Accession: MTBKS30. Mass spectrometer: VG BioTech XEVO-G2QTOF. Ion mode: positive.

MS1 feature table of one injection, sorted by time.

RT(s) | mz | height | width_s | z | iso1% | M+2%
458 | 437.278 | 1.5e2 | 3 | - | - | -
458 | 121.066 | 1.3e2 | 3 | - | - | -
458 | 209.060 | 6.4e2 | 3 | 1 | 16 | -
458 | 491.299 | 3.1e2 | 4 | - | - | -
458 | 490.302 | 1.4e2 | 2 | - | - | -
458 | 113.018 | 1.4e2 | 4 | - | - | -
458 | 435.249 | 5.4e2 | 2 | - | - | -
458 | 184.986 | 5.0e2 | 3 | - | - | -
458 | 242.281 | 1.6e2 | 6 | - | - | -
458 | 186.981 | 2.3e2 | 3 | - | - | -
458 | 437.260 | 2.2e2 | 2 | - | - | -
458 | 306.614 | 1.3e2 | 2 | - | - | -
458 | 148.062 | 1.3e2 | 3 | - | - | -
459 | 148.058 | 1.6e2 | 13 | - | - | -
459 | 195.996 | 1.6e2 | 3 | - | - | -
459 | 190.958 | 1.4e2 | 8 | - | - | -
459 | 509.237 | 4.3e2 | 4 | - | - | -
459 | 490.289 | 1.6e2 | 6 | - | - | -
459 | 509.225 | 4.5e2 | 7 | - | - | -
459 | 91.502 | 1.6e2 | 4 | - | - | -
459 | 188.954 | 1.6e2 | 4 | - | - | -
460 | 197.158 | 1.4e2 | 2 | - | - | -
460 | 516.335 | 5.9e2 | 3 | - | - | -
461 | 169.088 | 2.7e2 | 2 | - | - | -
461 | 509.218 | 2.4e2 | 3 | - | - | -
461 | 128.949 | 1.7e2 | 6 | - | - | -
461 | 1104.349 | 1.6e2 | 2 | - | - | -
461 | 156.990 | 1.4e2 | 7 | - | - | -
461 | 169.084 | 4.1e2 | 6 | - | - | -
461 | 489.308 | 2.9e2 | 3 | - | - | -
461 | 510.237 | 2.7e2 | 2 | - | - | -
461 | 141.982 | 2.0e2 | 9 | - | - | -
461 | 251.198 | 2.0e2 | 3 | - | - | -
461 | 188.958 | 1.7e2 | 2 | - | - | -
461 | 275.201 | 1.6e2 | 2 | - | - | -
461 | 436.250 | 2.6e2 | 2 | - | - | -
461 | 417.236 | 2.5e2 | 5 | 1 | 38 | -
461 | 269.210 | 2.0e2 | 2 | - | - | -
461 | 185.154 | 1.8e2 | 3 | - | - | -
461 | 283.168 | 3.3e2 | 4 | - | - | -
461 | 293.208 | 2.2e2 | 3 | - | - | -
461 | 517.336 | 1.9e2 | 3 | - | - | -
461 | 110.022 | 1.7e2 | 3 | - | - | -
461 | 608.365 | 1.5e2 | 5 | - | - | -
461 | 293.187 | 1.4e2 | 5 | - | - | -
461 | 496.279 | 1.4e2 | 3 | - | - | -
462 | 121.065 | 1.5e2 | 6 | - | - | -
462 | 115.965 | 1.4e2 | 5 | - | - | -
462 | 487.266 | 1.4e2 | 2 | - | - | -
462 | 486.275 | 1.6e2 | 5 | - | - | -
462 | 90.504 | 4.0e2 | 3 | - | - | -
462 | 514.321 | 2.5e2 | 5 | 1 | 32 | -
462 | 147.931 | 2.4e2 | 3 | - | - | -
462 | 135.079 | 2.2e2 | 3 | - | - | -
462 | 251.202 | 1.9e2 | 4 | - | - | -
463 | 469.261 | 6.5e2 | 4 | - | - | -
463 | 172.170 | 5.1e2 | 1 | - | - | -
463 | 507.211 | 2.8e2 | 2 | - | - | -
463 | 511.196 | 1.9e2 | 6 | - | - | -
463 | 433.241 | 1.8e2 | 4 | - | - | -
463 | 190.958 | 1.7e2 | 4 | - | - | -
463 | 504.287 | 1.6e2 | 3 | - | - | -
463 | 417.252 | 1.3e2 | 3 | - | - | -
463 | 311.223 | 2.0e2 | 4 | - | - | -
463 | 125.094 | 1.6e2 | 6 | - | - | -
464 | 471.274 | 3.5e2 | 6 | - | - | -
464 | 1104.595 | 2.4e2 | 6 | - | - | -
464 | 169.973 | 1.8e2 | 3 | - | - | -
464 | 158.956 | 1.7e2 | 3 | - | - | -
464 | 181.157 | 1.5e2 | 3 | - | - | -
464 | 512.296 | 1.4e2 | 2 | - | - | -
464 | 525.221 | 1.4e2 | 3 | - | - | -
465 | 90.506 | 3.7e2 | 3 | - | - | -
465 | 113.016 | 2.6e2 | 13 | - | - | -
465 | 172.174 | 2.6e2 | 3 | - | - | -
465 | 199.169 | 1.6e2 | 7 | - | - | -
465 | 467.245 | 1.6e2 | 8 | - | - | -
465 | 149.931 | 1.6e2 | 5 | - | - | -
465 | 171.150 | 1.4e2 | 7 | - | - | -
465 | 163.039 | 3.6e2 | 3 | - | - | -
465 | 295.227 | 1.8e2 | 3 | - | - | -
465 | 172.167 | 2.3e2 | 2 | - | - | -
465 | 197.156 | 1.5e2 | 7 | - | - | -
466 | 190.955 | 1.4e2 | 2 | - | - | -
466 | 135.082 | 2.4e2 | 9 | - | - | -
466 | 265.159 | 3.0e2 | 5 | - | - | -
467 | 453.264 | 5.3e2 | 3 | - | - | -
467 | 434.237 | 5.0e2 | 5 | - | - | -
467 | 525.229 | 4.8e2 | 4 | - | - | -
467 | 269.207 | 1.9e2 | 2 | - | - | -
467 | 454.260 | 1.9e2 | 3 | - | - | -
468 | 532.325 | 3.6e2 | 4 | - | - | -
468 | 415.221 | 3.0e2 | 2 | - | - | -
468 | 283.608 | 3.0e2 | 5 | - | - | -
468 | 251.141 | 2.3e2 | 5 | - | - | -
468 | 223.987 | 2.0e2 | 2 | - | - | -
468 | 267.173 | 7.6e2 | 4 | - | - | -
468 | 471.282 | 1.6e2 | 6 | - | - | -
468 | 504.302 | 1.6e2 | 4 | - | - | -
468 | 295.211 | 1.4e2 | 5 | - | - | -
469 | 158.005 | 2.4e2 | 6 | - | - | -
469 | 110.022 | 2.2e2 | 4 | - | - | -
469 | 268.170 | 1.6e2 | 2 | - | - | -
469 | 1104.355 | 1.4e2 | 3 | 2 | 76 | -
469 | 121.100 | 1.3e2 | 4 | - | - | -
469 | 195.995 | 1.6e2 | 7 | - | - | -
470 | 532.336 | 3.1e2 | 2 | 1 | 24 | -
470 | 295.232 | 1.5e2 | 3 | - | - | -
471 | 130.964 | 1.9e2 | 4 | - | - | -
471 | 293.213 | 1.6e2 | 2 | - | - | -
471 | 469.256 | 4.5e2 | 3 | - | - | -
471 | 275.202 | 2.3e2 | 4 | - | - | -
471 | 269.202 | 1.6e2 | 5 | - | - | -
472 | 169.088 | 4.3e2 | 2 | - | - | -
472 | 110.020 | 2.1e2 | 3 | - | - | -
472 | 91.501 | 1.7e2 | 2 | - | - | -
472 | 182.962 | 1.4e2 | 6 | - | - | -
472 | 223.988 | 2.0e2 | 14 | - | - | -
472 | 504.293 | 1.6e2 | 4 | - | - | -
472 | 318.300 | 7.0e2 | 3 | 1 | 17 | -
472 | 141.983 | 2.2e2 | 3 | - | - | -
472 | 125.094 | 1.7e2 | 3 | - | - | -
472 | 128.948 | 1.6e2 | 3 | - | - | -
472 | 163.149 | 1.4e2 | 7 | - | - | -
474 | 407.289 | 2.5e2 | 3 | - | - | -
474 | 283.167 | 2.2e2 | 3 | - | - | -
474 | 121.067 | 2.1e2 | 2 | - | - | -
474 | 269.211 | 2.0e2 | 4 | - | - | -
474 | 163.036 | 2.8e2 | 4 | - | - | -
474 | 532.320 | 2.6e2 | 5 | - | - | -
474 | 525.225 | 2.8e2 | 5 | - | - | -
474 | 147.929 | 2.2e2 | 1 | - | - | -
474 | 140.996 | 1.7e2 | 4 | - | - | -
474 | 130.046 | 1.6e2 | 3 | - | - | -
474 | 284.607 | 1.5e2 | 1 | - | - | -
475 | 139.990 | 1.9e2 | 3 | - | - | -
475 | 171.147 | 1.5e2 | 1 | - | - | -
475 | 213.182 | 1.5e2 | 1 | - | - | -
475 | 415.224 | 3.5e2 | 4 | - | - | -
475 | 148.059 | 2.1e2 | 4 | - | - | -
475 | 295.227 | 1.6e2 | 4 | - | - | -
475 | 130.052 | 1.3e2 | 2 | - | - | -
475 | 415.231 | 4.8e2 | 2 | 1 | 35 | -
475 | 186.955 | 1.8e2 | 6 | - | - | -
475 | 487.265 | 1.6e2 | 4 | - | - | -
475 | 197.152 | 1.5e2 | 3 | - | - | -
475 | 283.241 | 3.1e2 | 3 | - | - | -
475 | 525.213 | 2.0e2 | 3 | - | - | -
475 | 194.121 | 1.8e2 | 8 | - | - | -
475 | 433.231 | 7.9e2 | 2 | - | - | -
475 | 111.521 | 3.8e2 | 6 | - | - | -
475 | 504.302 | 2.4e2 | 2 | - | - | -
475 | 199.168 | 1.8e2 | 7 | - | - | -
475 | 514.324 | 1.6e2 | 6 | - | - | -
475 | 121.064 | 1.5e2 | 6 | - | - | -
476 | 194.116 | 3.3e2 | 6 | - | - | -
476 | 502.314 | 2.8e2 | 2 | - | - | -
476 | 158.000 | 2.1e2 | 12 | - | - | -
476 | 345.204 | 1.6e2 | 5 | - | - | -
476 | 1104.598 | 1.7e2 | 5 | - | - | -
476 | 130.007 | 1.6e2 | 2 | - | - | -
476 | 186.985 | 1.3e2 | 7 | - | - | -
477 | 510.229 | 4.0e2 | 5 | - | - | -
477 | 514.312 | 3.7e2 | 7 | - | - | -
477 | 181.162 | 1.8e2 | 4 | - | - | -
477 | 435.235 | 1.8e2 | 7 | - | - | -
477 | 541.337 | 1.6e2 | 7 | - | - | -
478 | 417.240 | 8.0e2 | 3 | - | - | -
478 | 123.080 | 6.3e2 | 6 | - | - | -
478 | 275.619 | 2.5e2 | 7 | - | - | -
478 | 517.347 | 2.3e2 | 6 | - | - | -
479 | 296.121 | 7.0e2 | 7 | 2 | 43 | -
479 | 125.095 | 6.7e2 | 6 | - | - | -
479 | 958.557 | 5.0e2 | 6 | - | - | -
479 | 435.264 | 4.0e2 | 7 | - | - | -
479 | 276.608 | 3.8e2 | 6 | - | - | -
479 | 276.109 | 2.9e2 | 5 | - | - | -
479 | 188.958 | 2.4e2 | 14 | - | - | -
479 | 555.343 | 2.1e2 | 6 | - | - | -
479 | 249.163 | 1.7e2 | 7 | - | - | -
479 | 155.085 | 1.7e2 | 5 | - | - | -
479 | 110.021 | 1.4e2 | 7 | - | - | -
480 | 608.359 | 2.3e2 | 7 | - | - | -
483 | 437.268 | 6.1e2 | 6 | - | - | -
483 | 251.138 | 1.3e2 | 4 | - | - | -
483 | 455.283 | 1.7e2 | 7 | - | - | -
483 | 171.145 | 1.4e2 | 5 | - | - | -
483 | 502.316 | 1.5e2 | 1 | - | - | -
483 | 158.986 | 1.4e2 | 8 | - | - | -
483 | 186.978 | 2.8e2 | 2 | - | - | -
483 | 156.992 | 1.4e2 | 6 | - | - | -
484 | 121.064 | 2.5e2 | 6 | - | - | -
484 | 472.314 | 1.4e2 | 1 | - | - | -
484 | 130.964 | 1.4e2 | 2 | - | - | -
484 | 130.051 | 1.5e2 | 7 | - | - | -
484 | 158.961 | 5.2e2 | 5 | - | - | -
484 | 135.081 | 2.4e2 | 1 | - | - | -
484 | 116.071 | 1.5e2 | 4 | - | - | -
484 | 190.956 | 1.8e2 | 10 | - | - | -
484 | 130.006 | 1.7e2 | 3 | - | - | -
485 | 163.036 | 1.8e2 | 1 | - | - | -
485 | 281.250 | 3.5e2 | 1 | - | - | -
485 | 469.256 | 3.0e2 | 1 | - | - | -
485 | 453.259 | 6.7e2 | 3 | - | - | -
485 | 295.218 | 2.3e2 | 2 | - | - | -
485 | 223.987 | 1.8e2 | 1 | - | - | -
485 | 128.950 | 1.4e2 | 10 | - | - | -
485 | 433.239 | 1.4e2 | 3 | - | - | -
485 | 121.069 | 1.4e2 | 1 | - | - | -
485 | 153.130 | 1.3e2 | 3 | - | - | -
485 | 158.004 | 2.7e2 | 3 | - | - | -
485 | 186.982 | 2.7e2 | 2 | - | - | -
485 | 135.079 | 2.5e2 | 2 | - | - | -
485 | 112.518 | 2.4e2 | 3 | - | - | -
485 | 149.930 | 1.9e2 | 4 | - | - | -
485 | 169.975 | 1.7e2 | 12 | - | - | -
485 | 176.089 | 1.5e2 | 3 | - | - | -
485 | 488.294 | 1.4e2 | 3 | - | - | -
486 | 267.176 | 9.0e2 | 8 | - | - | -
486 | 160.097 | 1.6e2 | 4 | - | - | -
486 | 182.964 | 1.6e2 | 4 | - | - | -
486 | 140.993 | 2.0e2 | 1 | - | - | -
486 | 213.186 | 2.0e2 | 1 | - | - | -
486 | 279.230 | 1.4e2 | 2 | - | - | -
487 | 281.245 | 2.3e2 | 8 | - | - | -
487 | 113.017 | 2.3e2 | 4 | - | - | -
487 | 157.997 | 1.8e2 | 2 | - | - | -
487 | 251.143 | 1.7e2 | 7 | - | - | -
487 | 111.118 | 1.4e2 | 2 | - | - | -
487 | 111.115 | 1.9e2 | 3 | - | - | -
487 | 516.318 | 1.7e2 | 5 | - | - | -
487 | 268.184 | 1.5e2 | 4 | - | - | -
487 | 163.039 | 2.8e2 | 10 | - | - | -
487 | 223.990 | 2.7e2 | 3 | - | - | -
487 | 186.987 | 1.5e2 | 6 | - | - | -
487 | 169.980 | 1.4e2 | 7 | - | - | -
488 | 129.127 | 5.0e2 | 4 | - | - | -
488 | 413.211 | 3.8e2 | 2 | - | - | -
488 | 523.205 | 3.7e2 | 2 | - | - | -
488 | 90.502 | 1.8e2 | 7 | - | - | -
488 | 473.306 | 1.7e2 | 7 | - | - | -
488 | 417.243 | 1.6e2 | 5 | - | - | -
488 | 454.267 | 1.3e2 | 2 | - | - | -
488 | 500.346 | 4.2e2 | 4 | - | - | -
488 | 269.184 | 3.8e2 | 6 | - | - | -
489 | 419.256 | 8.2e2 | 5 | 1 | 27 | -
489 | 437.276 | 7.1e2 | 5 | 1 | 47 | 25
489 | 501.343 | 1.5e2 | 5 | - | - | -
489 | 451.243 | 7.2e2 | 7 | 1 | 30 | -
489 | 401.240 | 2.1e2 | 4 | - | - | -
489 | 270.195 | 1.8e2 | 5 | - | - | -
491 | 498.325 | 6.6e2 | 6 | - | - | -
491 | 507.218 | 5.6e2 | 7 | - | - | -
491 | 454.259 | 3.6e2 | 6 | - | - | -
491 | 417.250 | 3.2e2 | 4 | - | - | -
491 | 499.320 | 1.9e2 | 10 | - | - | -
491 | 149.132 | 1.8e2 | 4 | - | - | -
491 | 288.118 | 1.7e2 | 4 | - | - | -
491 | 148.062 | 1.4e2 | 7 | - | - | -
491 | 509.218 | 1.3e2 | 7 | - | - | -
492 | 469.262 | 6.4e2 | 5 | - | - | -
492 | 169.085 | 6.4e2 | 8 | 1 | 13 | -
492 | 491.217 | 5.9e2 | 6 | - | - | -
492 | 251.199 | 3.1e2 | 6 | - | - | -
492 | 515.254 | 2.2e2 | 4 | - | - | -
492 | 512.304 | 2.1e2 | 4 | - | - | -
492 | 195.992 | 2.1e2 | 10 | - | - | -
492 | 125.096 | 1.8e2 | 6 | - | - | -
492 | 251.142 | 1.7e2 | 7 | - | - | -
493 | 433.244 | 3.1e2 | 6 | - | - | -
493 | 263.119 | 2.9e2 | 3 | - | - | -
493 | 606.350 | 1.5e2 | 7 | - | - | -
493 | 938.559 | 1.4e2 | 5 | - | - | -
494 | 272.109 | 2.5e2 | 4 | - | - | -
494 | 247.148 | 2.0e2 | 6 | - | - | -
494 | 500.292 | 1.8e2 | 6 | - | - | -
494 | 492.210 | 1.8e2 | 5 | - | - | -
494 | 163.043 | 1.6e2 | 3 | - | - | -
494 | 295.107 | 1.6e2 | 6 | - | - | -
494 | 149.134 | 1.3e2 | 4 | - | - | -
494 | 258.279 | 6.9e2 | 5 | - | - | -
494 | 234.193 | 3.9e2 | 6 | - | - | -
494 | 173.129 | 1.6e2 | 5 | - | - | -
495 | 90.509 | 3.2e2 | 4 | - | - | -
495 | 176.092 | 1.9e2 | 4 | - | - | -
495 | 163.032 | 1.7e2 | 7 | - | - | -
495 | 182.961 | 1.5e2 | 3 | - | - | -
495 | 269.191 | 4.2e2 | 2 | - | - | -
495 | 110.019 | 2.5e2 | 4 | - | - | -
495 | 270.199 | 1.8e2 | 3 | - | - | -
495 | 511.250 | 1.7e2 | 3 | - | - | -
496 | 111.519 | 2.3e2 | 2 | - | - | -
496 | 511.243 | 1.8e2 | 3 | - | - | -
496 | 135.074 | 1.6e2 | 3 | - | - | -
496 | 417.243 | 4.1e2 | 4 | - | - | -
496 | 326.246 | 2.0e2 | 1 | - | - | -
496 | 251.136 | 1.6e2 | 4 | - | - | -
496 | 148.059 | 1.5e2 | 3 | - | - | -
496 | 470.291 | 5.0e2 | 3 | - | - | -
496 | 483.232 | 3.6e2 | 3 | 1 | 44 | -
496 | 156.987 | 2.2e2 | 2 | - | - | -
496 | 487.291 | 1.6e2 | 1 | - | - | -
497 | 285.186 | 3.9e2 | 4 | - | - | -
497 | 1104.596 | 2.1e2 | 2 | - | - | -
497 | 130.051 | 1.7e2 | 1 | - | - | -
497 | 163.036 | 3.2e2 | 2 | - | - | -
497 | 490.318 | 1.9e2 | 3 | - | - | -
497 | 153.127 | 2.0e2 | 4 | - | - | -
497 | 285.190 | 4.2e2 | 2 | - | - | -
497 | 267.176 | 3.8e2 | 3 | - | - | -
498 | 111.521 | 4.0e2 | 17 | - | - | -
498 | 483.245 | 3.6e2 | 2 | - | - | -
498 | 281.249 | 3.4e2 | 3 | - | - | -
498 | 141.982 | 2.5e2 | 5 | - | - | -
498 | 91.502 | 1.9e2 | 3 | - | - | -
498 | 149.932 | 1.8e2 | 2 | - | - | -
498 | 169.976 | 1.8e2 | 1 | - | - | -
498 | 437.272 | 4.5e2 | 5 | - | - | -
498 | 268.180 | 1.5e2 | 4 | - | - | -
498 | 182.961 | 1.4e2 | 1 | - | - | -
498 | 147.931 | 2.5e2 | 4 | - | - | -
498 | 171.100 | 2.3e2 | 1 | - | - | -
498 | 112.519 | 2.2e2 | 6 | - | - | -
498 | 269.211 | 1.3e2 | 2 | - | - | -
499 | 158.960 | 3.6e2 | 12 | - | - | -
499 | 251.139 | 1.9e2 | 3 | - | - | -
499 | 130.049 | 1.7e2 | 6 | - | - | -
499 | 140.998 | 1.6e2 | 2 | - | - | -
499 | 158.964 | 3.8e2 | 4 | - | - | -
499 | 90.510 | 2.9e2 | 2 | - | - | -
499 | 163.041 | 2.1e2 | 7 | - | - | -
499 | 156.992 | 2.1e2 | 7 | - | - | -
499 | 91.504 | 1.8e2 | 12 | - | - | -
499 | 69.069 | 1.3e2 | 4 | - | - | -
501 | 281.252 | 4.4e2 | 4 | - | - | -
501 | 113.017 | 3.1e2 | 4 | - | - | -
501 | 169.980 | 1.9e2 | 4 | - | - | -
501 | 148.061 | 1.8e2 | 10 | - | - | -
501 | 227.201 | 1.7e2 | 4 | - | - | -
501 | 186.980 | 1.6e2 | 2 | - | - | -
501 | 171.147 | 1.5e2 | 7 | - | - | -
501 | 130.965 | 1.4e2 | 3 | - | - | -
501 | 277.219 | 1.9e2 | 1 | - | - | -
501 | 90.506 | 4.0e2 | 10 | - | - | -
501 | 111.117 | 2.9e2 | 5 | - | - | -
501 | 295.222 | 2.4e2 | 4 | - | - | -
501 | 158.001 | 2.1e2 | 5 | - | - | -
501 | 143.959 | 1.8e2 | 1 | - | - | -
501 | 297.235 | 1.7e2 | 4 | - | - | -
502 | 135.082 | 1.8e2 | 10 | - | - | -
502 | 419.262 | 2.3e2 | 1 | - | - | -
502 | 358.165 | 2.8e2 | 5 | - | - | -
502 | 498.307 | 2.7e2 | 4 | - | - | -
502 | 500.345 | 1.7e2 | 4 | - | - | -
502 | 211.168 | 1.6e2 | 3 | - | - | -
502 | 128.949 | 1.5e2 | 2 | - | - | -
502 | 283.170 | 1.5e2 | 3 | - | - | -
503 | 659.357 | 3.5e2 | 3 | - | - | -
503 | 525.239 | 3.4e2 | 5 | - | - | -
503 | 297.246 | 2.3e2 | 4 | - | - | -
503 | 215.181 | 2.0e2 | 3 | - | - | -
503 | 571.245 | 1.8e2 | 4 | - | - | -
503 | 233.188 | 5.4e2 | 4 | - | - | -
503 | 279.231 | 4.0e2 | 5 | - | - | -
503 | 449.230 | 3.5e2 | 5 | - | - | -
503 | 368.652 | 3.2e2 | 3 | - | - | -
503 | 286.126 | 1.3e2 | 4 | - | - | -
503 | 351.177 | 1.3e2 | 3 | - | - | -
503 | 715.330 | 8.6e2 | 4 | 1 | 43 | 27
503 | 694.392 | 5.2e2 | 4 | - | - | -
503 | 367.649 | 5.1e2 | 3 | - | - | -
503 | 243.211 | 4.4e2 | 3 | - | - | -
503 | 515.321 | 3.7e2 | 3 | - | - | -
503 | 190.956 | 2.9e2 | 2 | - | - | -
503 | 526.251 | 2.6e2 | 3 | - | - | -
503 | 251.135 | 1.9e2 | 7 | - | - | -
503 | 149.930 | 1.9e2 | 9 | - | - | -
503 | 215.176 | 1.6e2 | 5 | - | - | -
504 | 694.402 | 6.8e2 | 4 | 1 | 36 | -
504 | 677.379 | 3.6e2 | 2 | 1 | 28 | -
504 | 705.331 | 2.7e2 | 2 | 2 | 64 | -
504 | 660.379 | 1.9e2 | 4 | - | - | -
504 | 454.269 | 1.6e2 | 3 | - | - | -
504 | 223.992 | 1.5e2 | 7 | - | - | -
504 | 293.209 | 1.4e2 | 5 | - | - | -
504 | 267.174 | 5.2e2 | 5 | - | - | -
504 | 453.256 | 3.6e2 | 3 | - | - | -
504 | 660.363 | 2.7e2 | 2 | - | - | -
504 | 706.339 | 2.4e2 | 2 | - | - | -
504 | 269.183 | 2.1e2 | 4 | - | - | -
504 | 484.267 | 1.4e2 | 3 | - | - | -
505 | 497.311 | 8.9e2 | 5 | - | - | -
505 | 368.147 | 5.4e2 | 4 | - | - | -
505 | 199.175 | 2.0e2 | 4 | - | - | -
505 | 659.370 | 4.3e2 | 4 | - | - | -
505 | 443.313 | 2.5e2 | 4 | - | - | -
505 | 112.520 | 2.3e2 | 8 | - | - | -
505 | 147.934 | 1.8e2 | 2 | - | - | -
505 | 309.206 | 1.7e2 | 3 | - | - | -
505 | 355.272 | 1.6e2 | 4 | - | - | -
